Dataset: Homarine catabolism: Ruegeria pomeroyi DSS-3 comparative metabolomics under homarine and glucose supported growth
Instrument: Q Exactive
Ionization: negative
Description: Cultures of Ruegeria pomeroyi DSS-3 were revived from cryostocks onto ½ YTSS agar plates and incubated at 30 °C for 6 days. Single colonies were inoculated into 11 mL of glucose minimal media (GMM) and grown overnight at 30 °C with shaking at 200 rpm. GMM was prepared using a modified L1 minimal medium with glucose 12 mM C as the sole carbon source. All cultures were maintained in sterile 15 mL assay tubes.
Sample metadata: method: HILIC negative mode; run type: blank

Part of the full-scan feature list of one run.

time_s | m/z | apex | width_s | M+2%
905 | 188.9386 | 6.0e4 | 172 | -
905 | 61.0084 | 3.4e4 | 17 | -
906 | 95.9789 | 3.1e5 | 86 | -
906 | 214.0802 | 1.2e5 | 77 | -
906 | 214.0811 | 1.0e5 | 10 | -
906 | 61.0359 | 8.4e4 | 7 | -
906 | 201.0774 | 5.5e4 | 43 | -
907 | 162.8925 | 6.7e4 | 21 | -
907 | 115.0056 | 5.3e4 | 69 | -
907 | 112.0391 | 3.6e4 | 17 | -
907 | 234.9321 | 3.2e4 | 9 | -
908 | 160.8918 | 5.1e4 | 22 | -
909 | 122.0348 | 1.9e5 | 16 | -
909 | 66.0085 | 1.8e5 | 5 | -
909 | 138.0298 | 7.1e4 | 7 | -
909 | 84.0191 | 6.4e4 | 27 | -
909 | 123.0188 | 5.9e4 | 12 | -
909 | 105.9347 | 3.8e4 | 31 | -
910 | 238.8697 | 1.2e5 | 24 | -
910 | 239.8710 | 8.1e4 | 24 | -
910 | 76.9867 | 6.2e4 | 28 | -
910 | 94.0034 | 5.2e4 | 20 | -
910 | 228.0885 | 4.8e4 | 20 | -
910 | 61.0101 | 4.6e4 | 8 | -
910 | 98.9655 | 4.3e4 | 12 | -
910 | 80.9155 | 4.2e4 | 70 | -
910 | 178.0614 | 4.1e4 | 11 | -
910 | 135.0301 | 4.0e4 | 17 | -
910 | 158.8922 | 3.9e4 | 10 | -
910 | 92.0322 | 3.6e4 | 9 | -
911 | 61.0164 | 6.6e4 | 8 | -
911 | 235.1211 | 5.9e4 | 59 | -
911 | 203.0933 | 3.8e4 | 14 | -
912 | 242.8726 | 6.7e4 | 25 | -
912 | 98.9546 | 6.7e4 | 44 | -
912 | 156.9956 | 3.9e4 | 9 | -
913 | 318.8479 | 4.5e4 | 16 | -
914 | 157.0111 | 4.6e4 | 33 | -
916 | 171.1381 | 5.1e4 | 53 | -
916 | 133.0589 | 5.9e4 | 43 | -
916 | 128.0090 | 3.2e4 | 18 | -
918 | 74.9925 | 3.2e5 | 46 | -
918 | 61.0157 | 5.0e4 | 5 | -
919 | 110.0235 | 4.3e4 | 27 | -
919 | 72.9918 | 4.1e4 | 36 | -
920 | 61.0261 | 5.7e4 | 95 | -
921 | 160.0619 | 3.7e4 | 9 | -
921 | 473.2821 | 3.4e4 | 39 | -
922 | 158.0463 | 3.6e4 | 18 | -
923 | 61.0165 | 8.9e4 | 11 | -
925 | 201.0774 | 4.9e4 | 28 | -
925 | 100.0028 | 3.9e4 | 47 | -
926 | 246.9296 | 9.2e4 | 26 | -
928 | 214.9333 | 4.0e4 | 19 | -
929 | 188.9536 | 3.4e4 | 46 | -
930 | 71.0125 | 3.7e4 | 4 | -
931 | 84.0271 | 3.5e4 | 23 | -
931 | 104.0241 | 3.3e4 | 14 | -
931 | 188.0570 | 3.2e4 | 18 | -
932 | 214.0810 | 8.8e4 | 9 | -
932 | 126.0297 | 3.7e4 | 19 | -
932 | 112.0391 | 3.6e4 | 43 | -
933 | 108.0555 | 6.8e4 | 60 | -
934 | 90.0085 | 1.3e5 | 6 | -
934 | 152.0456 | 8.2e4 | 7 | -
934 | 127.0501 | 5.8e4 | 68 | -
934 | 160.0618 | 5.5e4 | 11 | -
934 | 210.0779 | 5.2e4 | 26 | -
934 | 174.0664 | 5.0e4 | 19 | -
934 | 184.0621 | 5.0e4 | 20 | -
934 | 203.0932 | 5.0e4 | 14 | -
934 | 135.0301 | 4.7e4 | 20 | -
934 | 158.0462 | 4.6e4 | 18 | -
934 | 205.0724 | 4.6e4 | 9 | -
934 | 115.0137 | 4.2e4 | 5 | -
934 | 151.0503 | 3.8e4 | 69 | -
935 | 194.9392 | 5.7e4 | 123 | -
935 | 156.0557 | 4.4e4 | 25 | -
935 | 183.0669 | 3.7e4 | 26 | -
935 | 94.0033 | 3.2e4 | 10 | -
935 | 194.9052 | 3.2e5 | 114 | -
935 | 227.2012 | 3.6e4 | 28 | -
936 | 178.0613 | 4.0e4 | 24 | -
936 | 204.0885 | 3.4e4 | 16 | -
936 | 121.0432 | 3.2e4 | 23 | -
937 | 61.0094 | 3.4e4 | 6 | -
937 | 283.6296 | 3.3e4 | 76 | -
938 | 98.9655 | 4.1e4 | 32 | -
939 | 161.0823 | 7.9e4 | 6 | -
939 | 119.0602 | 5.4e4 | 24 | -
939 | 101.0344 | 3.6e4 | 34 | -
939 | 134.9595 | 3.5e4 | 48 | -
940 | 76.9867 | 5.6e4 | 15 | -
940 | 76.0027 | 4.1e4 | 5 | -
941 | 80.0105 | 5.9e4 | 98 | -
942 | 225.0889 | 3.6e4 | 11 | -
943 | 156.9956 | 3.3e4 | 9 | -
944 | 214.0812 | 8.6e4 | 9 | -
944 | 238.8888 | 3.8e4 | 26 | -
945 | 228.0886 | 4.8e4 | 8 | -
945 | 226.8228 | 3.7e4 | 20 | -
945 | 146.0543 | 3.4e4 | 16 | -
945 | 242.9041 | 3.3e4 | 20 | -
945 | 240.8703 | 3.2e4 | 8 | -
946 | 174.0664 | 3.5e4 | 17 | -
948 | 61.0164 | 8.9e4 | 8 | -
948 | 262.9068 | 4.6e4 | 7 | -
948 | 258.8819 | 3.5e4 | 8 | -
949 | 473.2819 | 3.5e4 | 8 | -
949 | 221.1542 | 3.2e4 | 26 | -
950 | 191.0932 | 4.8e4 | 37 | -
950 | 157.0109 | 4.0e4 | 15 | -
950 | 118.9257 | 3.6e4 | 22 | -
952 | 112.9844 | 3.1e5 | 62 | -
952 | 61.0012 | 1.7e5 | 8 | -
952 | 61.0160 | 7.0e4 | 18 | -
952 | 61.0065 | 4.0e4 | 18 | -
953 | 117.9275 | 1.1e5 | 113 | -
953 | 78.9577 | 4.7e4 | 10 | -
953 | 61.0268 | 4.6e4 | 63 | -
953 | 82.9597 | 3.8e4 | 15 | -
953 | 143.9146 | 3.2e4 | 11 | -
953 | 228.0696 | 3.6e4 | 16 | -
954 | 272.8832 | 5.3e4 | 17 | -
954 | 157.0112 | 4.3e4 | 67 | -
954 | 115.0024 | 3.5e4 | 33 | -
956 | 156.9388 | 3.6e4 | 11 | -
958 | 132.0192 | 4.5e4 | 15 | -
958 | 119.0602 | 4.0e4 | 9 | -
958 | 101.0344 | 3.9e4 | 14 | -
958 | 176.0458 | 3.7e4 | 9 | -
958 | 193.0723 | 3.6e4 | 11 | -
958 | 204.0886 | 3.2e4 | 7 | -
959 | 228.9314 | 5.8e4 | 115 | -
959 | 129.0294 | 4.7e4 | 107 | -
959 | 226.8192 | 3.6e4 | 31 | -
960 | 205.0724 | 3.9e4 | 9 | -
961 | 72.9918 | 3.4e4 | 6 | -
962 | 102.0548 | 6.8e4 | 41 | -
962 | 195.9052 | 6.5e4 | 65 | -
962 | 129.0545 | 4.4e4 | 43 | -
962 | 77.9683 | 3.6e4 | 28 | -
963 | 114.9328 | 5.3e4 | 9 | -
963 | 146.0542 | 3.4e4 | 26 | -
965 | 76.9867 | 4.8e4 | 6 | -
965 | 82.0479 | 4.1e4 | 14 | -
965 | 115.0137 | 3.4e4 | 5 | -
967 | 244.9049 | 3.2e4 | 6 | -
968 | 258.9208 | 4.3e4 | 8 | -
969 | 178.0613 | 4.3e4 | 12 | -
970 | 110.0235 | 3.9e4 | 27 | -
970 | 75.0075 | 3.1e5 | 20 | -
970 | 61.0162 | 7.7e4 | 10 | -
972 | 132.0192 | 3.7e4 | 17 | -
972 | 156.9388 | 3.3e4 | 11 | -
973 | 134.9595 | 4.5e4 | 28 | -
973 | 61.0054 | 3.9e4 | 10 | -
974 | 226.8213 | 4.3e4 | 54 | -
974 | 204.0885 | 3.4e4 | 5 | -
974 | 76.0027 | 3.4e4 | 8 | -
975 | 61.0167 | 6.4e4 | 8 | -
975 | 183.0668 | 4.8e4 | 9 | -
975 | 239.1398 | 3.3e4 | 22 | -
976 | 228.0695 | 3.2e4 | 4 | -
977 | 209.0086 | 2.0e5 | 10 | -
977 | 143.9145 | 8.5e4 | 7 | -
977 | 99.9245 | 6.7e4 | 20 | -
977 | 61.0027 | 4.8e4 | 7 | -
977 | 105.9347 | 4.3e4 | 25 | -
977 | 72.9918 | 4.1e4 | 12 | -
978 | 98.9546 | 3.4e4 | 16 | -
979 | 165.0184 | 9.3e4 | 10 | -
979 | 107.0369 | 4.2e4 | 10 | -
979 | 328.8778 | 3.5e4 | 9 | -
981 | 152.9165 | 3.7e4 | 26 | -
981 | 176.0458 | 3.5e4 | 13 | -
981 | 158.0713 | 3.2e4 | 10 | -
983 | 122.9664 | 8.6e4 | 103 | -
983 | 135.0665 | 4.8e4 | 5 | -
983 | 126.0297 | 4.0e4 | 25 | -
984 | 98.0235 | 1.7e5 | 101 | -
984 | 214.0805 | 1.2e5 | 44 | -
984 | 84.0271 | 3.4e4 | 39 | -
985 | 105.9347 | 4.0e4 | 8 | -
988 | 225.0890 | 5.1e4 | 29 | -
988 | 188.0570 | 4.0e4 | 15 | -
988 | 61.0271 | 3.4e4 | 6 | -
988 | 213.0888 | 3.3e4 | 9 | -
989 | 180.9573 | 1.6e5 | 203 | -
989 | 61.0027 | 1.2e5 | 8 | -
989 | 166.9564 | 7.9e4 | 57 | -
989 | 61.0163 | 5.7e4 | 18 | -
989 | 128.0090 | 3.6e4 | 33 | -
989 | 154.0612 | 4.9e4 | 12 | -
989 | 162.0776 | 4.1e4 | 48 | -
990 | 200.0935 | 4.6e4 | 27 | -
990 | 158.0463 | 4.0e4 | 34 | -
990 | 77.9683 | 3.8e4 | 9 | -
990 | 182.9549 | 3.3e4 | 26 | -
992 | 230.1043 | 4.2e4 | 11 | -
